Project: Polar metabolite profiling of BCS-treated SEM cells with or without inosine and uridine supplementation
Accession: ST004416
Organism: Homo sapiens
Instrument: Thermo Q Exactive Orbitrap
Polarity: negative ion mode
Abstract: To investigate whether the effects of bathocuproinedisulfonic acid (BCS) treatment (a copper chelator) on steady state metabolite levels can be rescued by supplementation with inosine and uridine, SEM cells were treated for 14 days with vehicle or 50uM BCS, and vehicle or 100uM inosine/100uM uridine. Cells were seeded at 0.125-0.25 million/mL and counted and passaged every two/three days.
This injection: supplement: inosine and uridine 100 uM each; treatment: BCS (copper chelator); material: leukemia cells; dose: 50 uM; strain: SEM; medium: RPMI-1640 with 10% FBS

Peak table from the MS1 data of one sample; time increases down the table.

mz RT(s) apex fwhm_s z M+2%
198.020 711 2.2e5 7 - -
201.987 711 1.8e5 20 - -
357.027 711 1.6e5 20 - -
297.083 711 1.4e5 15 - -
199.008 711 1.4e5 39 - -
94.993 711 9.7e4 8 - -
136.995 712 9.1e5 19 - -
99.009 712 8.2e5 52 - -
197.972 712 5.5e5 20 - -
139.995 712 4.6e5 18 - -
197.916 712 4.0e5 9 - -
154.048 712 2.7e5 18 - -
154.982 712 2.3e5 17 - -
73.029 712 2.3e5 14 - -
263.475 712 2.2e5 9 - -
373.022 712 2.1e5 20 - -
297.912 712 1.6e5 7 - -
161.037 712 1.4e5 7 - -
87.007 712 1.3e5 21 - -
236.998 712 1.1e5 11 - -
156.031 712 9.7e4 12 - -
85.029 713 1.3e6 17 - -
319.031 713 9.8e5 22 - -
111.996 713 1.8e5 15 - -
201.982 713 1.5e5 22 - -
345.027 713 1.4e5 21 - -
135.988 715 8.3e5 19 - -
460.900 715 6.0e5 30 - -
83.014 715 3.9e5 22 - -
125.008 715 2.9e5 18 - -
154.010 715 1.5e5 12 - -
368.966 715 1.1e5 17 - -
251.470 716 5.8e5 22 2 -
126.987 716 2.2e5 13 - -
151.982 716 1.9e5 19 - -
420.047 716 1.8e5 14 - -
111.021 716 1.3e5 13 - -
168.985 717 1.3e6 28 - -
138.987 717 7.9e5 24 - -
107.992 717 6.5e5 14 - -
418.962 717 3.7e5 15 - -
98.490 717 3.3e5 18 - -
215.978 717 3.0e5 34 - -
152.998 717 2.4e5 14 - -
288.036 717 2.3e5 15 - -
335.062 717 1.9e5 60 - -
276.982 717 1.8e5 13 - -
394.951 717 1.7e5 15 - -
433.062 717 1.5e5 17 - -
112.013 717 1.5e5 15 - -
164.019 717 1.4e5 9 - -
85.004 717 1.3e5 32 - -
200.981 717 1.3e5 18 - -
138.021 718 1.2e6 169 - -
339.057 718 1.2e6 17 1 -
198.060 718 1.0e6 12 - -
421.043 718 5.7e5 14 1 -
167.990 718 5.4e5 25 - -
267.072 718 3.5e5 14 - -
123.988 718 1.9e5 13 - -
257.030 718 1.7e5 33 - -
568.983 718 1.5e5 19 - -
449.039 718 1.5e5 7 - -
251.041 718 1.3e5 9 - -
107.996 718 9.9e4 6 - -
129.040 718 8.8e4 5 - -
197.915 719 8.0e5 8 - -
219.969 719 7.0e5 22 - -
422.087 719 1.6e5 12 - -
320.034 719 1.5e5 22 - -
202.036 719 1.5e5 15 - -
213.977 719 1.4e5 9 - -
95.014 719 1.3e5 12 - -
440.945 719 9.8e4 11 - -
461.057 720 6.7e5 19 1 -
214.986 720 4.4e5 40 - -
390.981 720 1.9e5 18 - -
96.004 720 1.7e5 19 - -
82.996 720 1.6e5 19 - -
170.996 720 1.6e5 12 - -
504.877 720 1.3e5 7 - -
565.099 720 7.5e4 30 - -
154.016 722 1.1e6 152 - -
502.877 722 2.4e5 6 - -
317.936 722 2.3e5 25 - -
449.057 722 2.0e5 24 - -
198.013 722 1.9e5 5 - -
247.046 722 1.8e5 15 - -
259.046 723 4.7e5 23 - -
197.969 723 3.2e5 22 - -
479.067 723 1.6e5 43 - -
378.048 723 1.4e5 15 - -
477.069 723 1.2e5 17 - -
523.074 723 7.0e4 19 - -
107.992 724 3.4e5 6 - -
287.041 724 1.8e5 12 - -
307.031 724 1.5e5 40 - -
258.985 724 1.2e5 15 - -
98.956 724 1.0e5 23 - -
305.051 724 9.0e4 48 - -
